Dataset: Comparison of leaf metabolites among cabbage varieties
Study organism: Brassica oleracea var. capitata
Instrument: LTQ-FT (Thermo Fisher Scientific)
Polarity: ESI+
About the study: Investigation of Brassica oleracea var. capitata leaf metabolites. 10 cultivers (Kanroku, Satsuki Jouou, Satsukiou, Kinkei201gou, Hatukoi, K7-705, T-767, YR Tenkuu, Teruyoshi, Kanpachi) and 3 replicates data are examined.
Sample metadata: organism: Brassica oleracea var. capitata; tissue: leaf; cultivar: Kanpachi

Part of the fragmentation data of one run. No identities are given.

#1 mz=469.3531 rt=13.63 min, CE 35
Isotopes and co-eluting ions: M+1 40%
# ProductMz|relative abundance
161.9991|10
251.2528|28
277.1653|18
291.2773|4
306.2369|34
307.1864|74
308.0755|12
332.1495|13
340.1664|43
354.1414|20
357.1758|5
381.1496|28
387.0946|19
393.9212|14
408.1410|27
409.9928|17
411.0011|5
423.0182|10
441.1336|36
447.7003|8
451.1275|100
452.1378|59

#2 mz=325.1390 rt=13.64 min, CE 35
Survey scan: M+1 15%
# ProductMz|relative abundance
146.0919|69
212.2355|4
268.1887|100
269.1544|56
307.7734|56

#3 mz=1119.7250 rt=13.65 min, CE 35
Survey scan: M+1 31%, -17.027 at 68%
# ProductMz|relative abundance
722.3757|100
876.0945|70
1020.6475|35

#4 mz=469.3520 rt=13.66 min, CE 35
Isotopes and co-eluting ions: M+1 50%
# ProductMz|relative abundance
185.1382|9
197.0411|6
251.1300|14
296.2521|30
305.2047|10
307.1155|17
308.1968|10
325.8925|10
338.8436|10
340.1817|7
351.3572|23
371.3176|7
375.6827|7
378.7216|15
386.2271|15
390.0385|4
390.7090|19
398.1337|7
404.9434|17
409.7422|6
424.2873|15
425.0243|17
427.1461|24
428.1806|8
433.3620|5
438.8686|13
440.7237|16
450.9995|100
452.9317|9

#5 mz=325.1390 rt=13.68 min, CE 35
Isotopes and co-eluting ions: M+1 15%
# ProductMz|relative abundance
146.1273|65
268.2148|100
269.1727|38
306.9565|5
307.8664|48

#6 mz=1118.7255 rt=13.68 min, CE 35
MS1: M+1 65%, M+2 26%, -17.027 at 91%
# ProductMz|relative abundance
1100.6671|100

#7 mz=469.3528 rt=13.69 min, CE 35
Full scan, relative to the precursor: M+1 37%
# ProductMz|relative abundance
205.0609|5
237.2080|11
269.7995|5
289.1821|19
290.3365|21
307.0384|63
307.9344|30
325.2888|5
336.1607|14
357.2673|7
376.8884|19
386.2407|41
409.2026|23
411.3477|68
412.2650|21
423.2119|38
424.2457|5
428.2578|13
436.8139|15
451.0678|100
452.0155|58
452.6695|39
461.1429|21

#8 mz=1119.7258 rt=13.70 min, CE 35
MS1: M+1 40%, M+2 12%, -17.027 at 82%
# ProductMz|relative abundance
664.1804|100
676.5403|29
1024.4224|76

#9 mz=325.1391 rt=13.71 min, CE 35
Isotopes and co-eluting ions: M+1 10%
# ProductMz|relative abundance
146.1290|100
268.1522|36
269.2311|13
307.0611|15
307.9419|79

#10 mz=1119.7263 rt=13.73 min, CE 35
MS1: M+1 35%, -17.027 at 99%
# ProductMz|relative abundance
630.8926|96
666.1165|100

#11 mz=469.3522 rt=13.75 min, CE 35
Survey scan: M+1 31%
# ProductMz|relative abundance
229.9607|22
260.8442|4
290.1869|49
307.0299|17
326.1386|20
332.4069|9
335.0024|38
337.0746|12
338.1987|47
348.9752|15
357.0166|6
381.1497|38
394.0395|38
404.7957|7
406.8551|33
412.1160|32
421.7961|14
423.0758|100
429.2218|35
433.2357|6
451.1337|74

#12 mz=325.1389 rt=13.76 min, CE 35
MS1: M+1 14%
# ProductMz|relative abundance
146.1233|100
268.1765|33
269.2730|11
307.2057|33
307.9205|68

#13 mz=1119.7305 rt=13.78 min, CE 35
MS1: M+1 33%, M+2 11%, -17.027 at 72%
# ProductMz|relative abundance
528.1384|27
800.7589|100

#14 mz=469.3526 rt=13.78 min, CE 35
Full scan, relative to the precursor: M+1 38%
# ProductMz|relative abundance
173.1718|7
242.2858|11
251.1247|6
290.1129|8
294.3503|20
301.3688|6
302.0415|5
307.1154|23
308.9277|10
316.8979|5
317.9238|20
319.8495|4
321.0267|9
323.0788|29
331.3581|6
334.7509|16
338.7477|5
348.0646|7
362.0125|11
369.1994|7
371.2081|11
405.4001|17
409.1275|13
409.9068|11
412.2694|7
413.0413|5
420.0758|27
422.9212|8
429.3293|15
449.0206|24
450.9382|100
459.8152|9

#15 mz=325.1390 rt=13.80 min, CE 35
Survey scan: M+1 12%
# ProductMz|relative abundance
268.1735|100
269.1668|44
307.2802|20
307.9031|79

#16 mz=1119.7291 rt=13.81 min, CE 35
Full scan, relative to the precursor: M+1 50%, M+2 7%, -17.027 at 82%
# ProductMz|relative abundance
776.1924|11
1070.6156|100

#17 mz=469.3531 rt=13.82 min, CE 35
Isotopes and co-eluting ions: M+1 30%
# ProductMz|relative abundance
215.2691|52
249.2417|20
260.9335|21
266.0075|9
279.1049|24
289.1944|30
302.3040|25
307.3023|13
320.9716|25
328.9158|30
351.6951|10
361.9973|10
389.0295|15
397.1512|37
418.7849|22
422.8790|34
427.9375|17
432.2450|42
450.8690|100
452.1410|99
457.5312|18

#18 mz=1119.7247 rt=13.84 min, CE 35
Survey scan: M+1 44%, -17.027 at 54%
# ProductMz|relative abundance
886.4501|38
1021.5549|100

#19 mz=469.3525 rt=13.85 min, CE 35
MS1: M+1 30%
# ProductMz|relative abundance
192.0735|4
213.2280|19
251.2286|13
287.9558|10
288.9735|6
295.1541|8
307.0746|81
314.8357|10
321.0699|19
335.0924|100
339.8566|21
348.4293|13
351.9916|7
352.8036|5
354.2801|28
371.0497|10
407.1195|5
410.1100|20
413.6946|4
422.9138|19
424.2599|8
449.2103|11
450.9673|70
452.4482|12

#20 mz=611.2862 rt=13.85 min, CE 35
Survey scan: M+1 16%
# ProductMz|relative abundance
195.0837|14
196.1363|8
236.1166|7
237.1378|4
365.2435|6
366.2772|11
367.1450|4
368.1340|6
369.1774|13
397.2657|43
398.2492|100
399.2159|30
435.2764|5
436.3044|8
437.2057|14
448.2020|40
449.1960|100
450.2922|32
578.3120|29
579.3947|12
593.2771|4

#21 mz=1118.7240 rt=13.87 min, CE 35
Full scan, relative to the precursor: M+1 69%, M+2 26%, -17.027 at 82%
# ProductMz|relative abundance
795.0400|100

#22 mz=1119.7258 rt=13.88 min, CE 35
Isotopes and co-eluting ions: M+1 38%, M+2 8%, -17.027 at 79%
# ProductMz|relative abundance
1078.0886|100
1092.1311|74
1100.9049|9

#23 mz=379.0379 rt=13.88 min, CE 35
# ProductMz|relative abundance
309.9179|32
310.9492|100

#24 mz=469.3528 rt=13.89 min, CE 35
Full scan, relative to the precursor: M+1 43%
# ProductMz|relative abundance
227.0302|17
246.9278|14
261.0163|100
280.2280|11
297.2348|17
303.1313|9
307.0205|46
321.0000|34
330.0864|9
335.0676|96
338.1017|21
340.0266|17
347.9752|18
356.2137|5
357.2399|19
361.2650|15
366.2690|12
367.2201|17
377.1442|10
379.0095|6
402.7903|57
409.7450|19
411.0305|22
412.7149|42
416.0679|17
422.8411|26
428.8837|21
433.2986|15
434.4464|51
440.9984|22
441.8189|6
450.9825|88
455.1614|8
457.9262|30

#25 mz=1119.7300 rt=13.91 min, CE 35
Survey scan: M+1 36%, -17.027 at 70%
# ProductMz|relative abundance
800.7404|100
995.0883|76
1084.1191|17

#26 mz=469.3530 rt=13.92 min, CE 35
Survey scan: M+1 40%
# ProductMz|relative abundance
215.2331|6
289.1379|6
297.1420|11
307.2888|15
321.2949|7
322.3027|4
333.6610|6
335.0836|28
365.1676|10
397.1731|12
409.9816|8
422.8375|5
428.1582|6
451.1852|100
460.3160|16

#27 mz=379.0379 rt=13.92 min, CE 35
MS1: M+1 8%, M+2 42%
# ProductMz|relative abundance
310.0125|29
310.9704|100

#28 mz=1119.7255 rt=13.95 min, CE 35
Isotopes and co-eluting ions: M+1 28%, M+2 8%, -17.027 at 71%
# ProductMz|relative abundance
627.0759|25
810.4232|79
987.4908|51
1051.4351|10
1055.2827|100
1091.7134|16

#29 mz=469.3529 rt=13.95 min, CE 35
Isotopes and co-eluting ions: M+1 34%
# ProductMz|relative abundance
215.1784|7
218.9505|13
269.1473|18
282.9915|11
289.1604|29
297.1320|67
307.0542|18
314.8591|31
321.1503|6
322.3606|19
325.0627|12
348.9649|12
353.7420|8
370.2915|31
372.2910|9
378.0966|14
384.3091|14
393.0179|62
397.0563|16
405.1534|39
420.0408|8
423.3053|11
424.7528|13
425.3604|10
429.0186|15
451.1414|100
452.0821|15
454.9844|35
460.7408|13

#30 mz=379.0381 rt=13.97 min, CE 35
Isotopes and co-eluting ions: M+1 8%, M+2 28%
# ProductMz|relative abundance
309.9764|31
310.9666|100
